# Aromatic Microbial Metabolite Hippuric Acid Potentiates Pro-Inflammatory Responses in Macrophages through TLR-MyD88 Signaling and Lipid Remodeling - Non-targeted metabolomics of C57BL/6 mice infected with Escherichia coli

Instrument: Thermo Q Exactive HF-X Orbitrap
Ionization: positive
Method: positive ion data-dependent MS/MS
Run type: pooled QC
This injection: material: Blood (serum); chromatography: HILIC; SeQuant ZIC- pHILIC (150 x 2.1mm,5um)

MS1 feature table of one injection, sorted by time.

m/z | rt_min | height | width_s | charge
191.165 | 1.53 | 6.9e5 | 17 | -
304.249 | 1.53 | 5.7e5 | 27 | -
318.228 | 1.53 | 5.3e5 | 17 | -
404.265 | 1.53 | 4.0e5 | 14 | -
244.155 | 1.53 | 3.0e5 | 7 | -
260.186 | 1.54 | 9.8e5 | 18 | -
226.181 | 1.54 | 6.3e5 | 15 | -
209.118 | 1.54 | 5.4e5 | 26 | -
244.191 | 1.54 | 5.0e5 | 18 | -
514.285 | 1.54 | 4.9e5 | 23 | -
392.265 | 1.54 | 4.1e5 | 19 | -
225.149 | 1.54 | 3.9e5 | 32 | -
364.110 | 1.54 | 3.8e5 | 12 | -
408.260 | 1.54 | 3.3e5 | 8 | -
278.152 | 1.54 | 3.0e5 | 13 | -
324.058 | 1.56 | 4.5e5 | 13 | -
714.484 | 1.56 | 4.4e5 | 8 | -
163.112 | 1.57 | 5.3e5 | 23 | -
279.138 | 1.57 | 3.1e5 | 10 | -
109.102 | 1.58 | 1.8e6 | 37 | -
288.181 | 1.58 | 4.4e5 | 19 | -
243.102 | 1.60 | 7.5e5 | 18 | -
280.186 | 1.60 | 7.1e5 | 15 | -
332.207 | 1.60 | 4.5e5 | 19 | -
274.166 | 1.60 | 4.3e5 | 21 | -
251.128 | 1.60 | 4.0e5 | 32 | -
332.244 | 1.60 | 3.5e5 | 20 | -
273.254 | 1.60 | 3.4e5 | 11 | -
197.154 | 1.60 | 3.3e5 | 11 | -
302.233 | 1.60 | 3.1e5 | 18 | -
324.218 | 1.61 | 7.2e5 | 24 | -
274.202 | 1.61 | 5.8e5 | 17 | -
364.234 | 1.61 | 5.1e5 | 16 | -
330.228 | 1.61 | 3.1e5 | 18 | -
288.218 | 1.61 | 3.1e5 | 8 | -
137.097 | 1.63 | 8.2e5 | 25 | -
98.097 | 1.63 | 4.0e5 | 12 | -
295.191 | 1.63 | 3.2e5 | 13 | -
340.086 | 1.63 | 3.0e5 | 16 | -
228.196 | 1.64 | 8.5e5 | 17 | -
306.192 | 1.64 | 7.1e5 | 22 | -
125.096 | 1.64 | 6.7e5 | 23 | -
202.108 | 1.64 | 3.6e5 | 25 | -
276.218 | 1.64 | 3.5e5 | 8 | -
360.239 | 1.65 | 8.2e5 | 21 | -
109.065 | 1.65 | 8.0e5 | 24 | -
153.091 | 1.65 | 7.5e5 | 24 | -
195.139 | 1.65 | 6.7e5 | 26 | -
232.155 | 1.65 | 5.1e5 | 19 | -
209.154 | 1.65 | 4.2e5 | 29 | -
300.290 | 1.65 | 3.7e5 | 15 | -
125.060 | 1.65 | 3.6e5 | 18 | -
188.129 | 1.65 | 3.5e5 | 19 | -
123.081 | 1.67 | 5.0e6 | 14 | -
243.685 | 1.67 | 4.7e6 | 19 | -
97.065 | 1.67 | 2.3e6 | 22 | -
121.102 | 1.67 | 1.5e6 | 23 | -
268.191 | 1.67 | 1.3e6 | 19 | -
111.081 | 1.67 | 1.2e6 | 22 | -
139.076 | 1.67 | 8.0e5 | 31 | -
181.123 | 1.67 | 7.9e5 | 30 | -
262.165 | 1.67 | 7.6e5 | 17 | -
227.128 | 1.67 | 7.0e5 | 26 | -
211.133 | 1.67 | 7.0e5 | 27 | -
334.223 | 1.67 | 6.8e5 | 19 | -
410.327 | 1.67 | 5.6e5 | 18 | -
318.192 | 1.67 | 5.1e5 | 21 | -
348.239 | 1.67 | 4.9e5 | 13 | -
276.181 | 1.67 | 4.8e5 | 22 | -
304.176 | 1.67 | 4.7e5 | 21 | -
304.212 | 1.67 | 4.4e5 | 16 | -
169.123 | 1.67 | 4.4e5 | 19 | -
350.218 | 1.67 | 4.3e5 | 12 | -
147.117 | 1.67 | 4.2e5 | 17 | -
223.133 | 1.67 | 4.1e5 | 22 | -
267.160 | 1.67 | 3.8e5 | 18 | -
241.144 | 1.67 | 3.4e5 | 20 | -
183.139 | 1.67 | 3.4e5 | 16 | -
127.112 | 1.67 | 3.2e5 | 9 | -
85.065 | 1.67 | 3.1e5 | 19 | -
172.117 | 1.67 | 3.1e5 | 8 | -
498.289 | 1.68 | 2.4e6 | 20 | -
485.360 | 1.68 | 1.8e6 | 23 | -
188.165 | 1.68 | 1.7e6 | 17 | -
183.102 | 1.68 | 1.0e6 | 22 | -
107.086 | 1.68 | 8.1e5 | 25 | -
155.107 | 1.68 | 8.1e5 | 28 | -
343.172 | 1.68 | 8.0e5 | 14 | -
151.112 | 1.68 | 6.4e5 | 26 | -
139.112 | 1.68 | 6.2e5 | 24 | -
184.061 | 1.68 | 5.8e5 | 17 | -
484.232 | 1.68 | 5.7e5 | 16 | -
250.181 | 1.68 | 5.6e5 | 18 | -
376.234 | 1.68 | 4.6e5 | 19 | -
528.300 | 1.68 | 4.4e5 | 17 | -
390.249 | 1.68 | 4.3e5 | 21 | -
320.207 | 1.68 | 4.2e5 | 16 | -
244.155 | 1.68 | 3.8e5 | 9 | -
260.150 | 1.68 | 3.5e5 | 18 | -
248.150 | 1.68 | 3.4e5 | 8 | -
